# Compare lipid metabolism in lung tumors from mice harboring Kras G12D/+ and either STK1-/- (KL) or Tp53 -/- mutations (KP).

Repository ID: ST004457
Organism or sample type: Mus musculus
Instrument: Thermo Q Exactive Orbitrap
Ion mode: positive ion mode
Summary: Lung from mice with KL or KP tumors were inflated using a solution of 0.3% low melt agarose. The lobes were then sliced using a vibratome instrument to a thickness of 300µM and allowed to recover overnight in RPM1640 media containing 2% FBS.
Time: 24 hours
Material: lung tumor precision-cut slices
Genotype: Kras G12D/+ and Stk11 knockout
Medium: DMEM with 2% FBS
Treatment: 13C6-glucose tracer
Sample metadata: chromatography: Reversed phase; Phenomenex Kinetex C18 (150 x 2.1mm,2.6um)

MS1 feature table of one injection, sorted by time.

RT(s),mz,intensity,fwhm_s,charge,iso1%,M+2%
770,801.660,2.1e6,4,-,-,-
770,1562.238,1.4e6,4,-,-,-
770,1495.148,1.2e6,5,-,-,-
770,1602.231,1.1e6,10,-,-,-
770,605.551,4.8e6,6,1,59,-
770,1629.253,2.6e6,4,1,65,-
770,808.667,2.5e6,6,-,-,-
770,1596.315,2.2e6,5,1,98,61
770,613.556,1.4e6,5,-,-,-
771,1573.263,5.1e6,7,1,114,68
771,1626.242,3.8e6,5,1,104,86
771,1584.191,2.5e6,3,-,-,-
771,818.691,2.1e6,8,-,-,-
771,1563.221,2.0e6,10,1,96,-
771,758.607,1.5e6,6,-,-,-
771,574.556,2.0e6,6,-,-,-
771,592.567,1.7e6,6,-,-,-
771,1611.255,1.2e6,5,-,-,-
772,769.622,1.2e7,8,-,-,-
772,1557.232,6.9e6,5,1,111,57
772,1649.294,5.4e6,4,1,128,54
772,1565.234,3.3e6,5,1,98,48
772,1531.253,2.6e6,7,1,91,41
772,1576.275,2.5e6,7,1,66,40
772,825.715,2.5e6,7,1,66,74
772,829.729,2.4e6,2,-,-,-
772,1589.237,2.3e6,5,1,100,52
772,1571.247,1.4e6,5,-,-,-
772,1607.244,6.0e6,4,1,78,50
772,817.688,5.9e6,8,-,-,-
772,1545.231,3.3e6,8,1,88,-
772,823.709,2.5e6,7,-,-,-
772,614.514,1.4e6,7,-,-,-
772,1542.147,1.2e6,4,-,-,-
773,1529.239,1.9e6,4,1,90,-
773,850.631,1.8e6,13,-,-,-
773,818.566,1.7e6,7,-,-,-
773,828.726,1.3e6,6,-,-,-
773,819.694,2.2e6,6,-,-,-
773,821.701,1.5e6,8,1,69,-
774,596.565,2.6e6,5,-,-,-
774,860.614,1.2e6,18,-,-,-
774,1592.255,1.2e6,5,-,-,-
774,1357.915,1.2e6,4,-,-,-
774,570.509,6.6e6,6,1,34,-
774,599.575,4.0e6,6,1,33,-
774,595.562,3.2e6,5,-,-,-
774,594.558,2.1e6,6,-,-,-
774,593.555,2.1e6,6,-,-,-
775,946.719,6.6e6,5,1,68,26
775,560.525,4.7e6,6,1,58,-
775,597.569,4.1e6,6,1,62,-
775,566.545,3.8e6,6,1,41,-
775,716.559,3.3e6,9,1,48,-
775,558.519,3.2e6,5,-,-,-
775,849.625,1.7e6,9,-,-,-
775,567.499,1.2e7,6,1,39,13
775,564.538,6.6e6,5,1,39,-
775,562.532,5.6e6,5,-,-,-
775,592.491,4.0e6,5,1,36,-
775,563.535,3.4e6,5,-,-,-
775,559.522,2.9e6,4,-,-,-
775,556.511,2.2e6,5,-,-,-
775,824.711,1.5e6,5,-,-,-
775,507.477,1.4e6,8,-,-,-
776,601.583,2.5e6,6,1,42,51
776,557.515,1.8e6,5,-,-,-
776,783.601,1.8e6,5,-,-,-
776,591.549,1.5e6,6,-,-,-
776,592.552,1.5e6,6,-,-,-
776,791.579,1.3e6,5,-,-,-
776,525.488,1.2e6,7,-,-,-
777,589.480,7.9e6,6,1,38,17
777,757.708,7.4e6,9,1,55,-
777,1340.887,7.3e6,8,1,36,15
777,820.585,2.7e6,5,1,47,-
777,954.724,2.3e6,5,1,66,-
777,805.595,1.7e6,9,-,-,-
777,851.710,1.7e6,12,-,-,-
777,774.639,1.6e6,6,-,-,-
777,1136.804,1.4e6,6,-,-,-
777,1626.297,1.4e6,5,-,-,-
777,542.515,1.2e6,4,-,-,-
777,862.633,6.6e6,6,1,48,-
777,630.619,1.3e6,5,-,-,-
778,828.693,1.7e6,6,1,68,-
778,785.582,1.4e6,21,-,-,-
778,648.629,1.2e6,5,-,-,-
778,1339.884,8.2e6,9,-,-,-
778,671.584,6.9e6,5,1,53,90
778,618.582,6.0e6,6,1,40,-
778,760.622,3.6e6,8,1,47,-
778,931.843,2.5e6,21,-,-,-
778,929.836,1.8e6,23,-,-,-
778,716.523,1.1e6,16,-,-,-
779,772.586,1.1e7,8,1,49,-
779,675.598,5.3e6,5,1,35,43
779,600.571,4.7e6,5,1,40,-
779,621.486,4.4e6,6,1,45,-
779,667.571,3.5e6,5,-,-,-
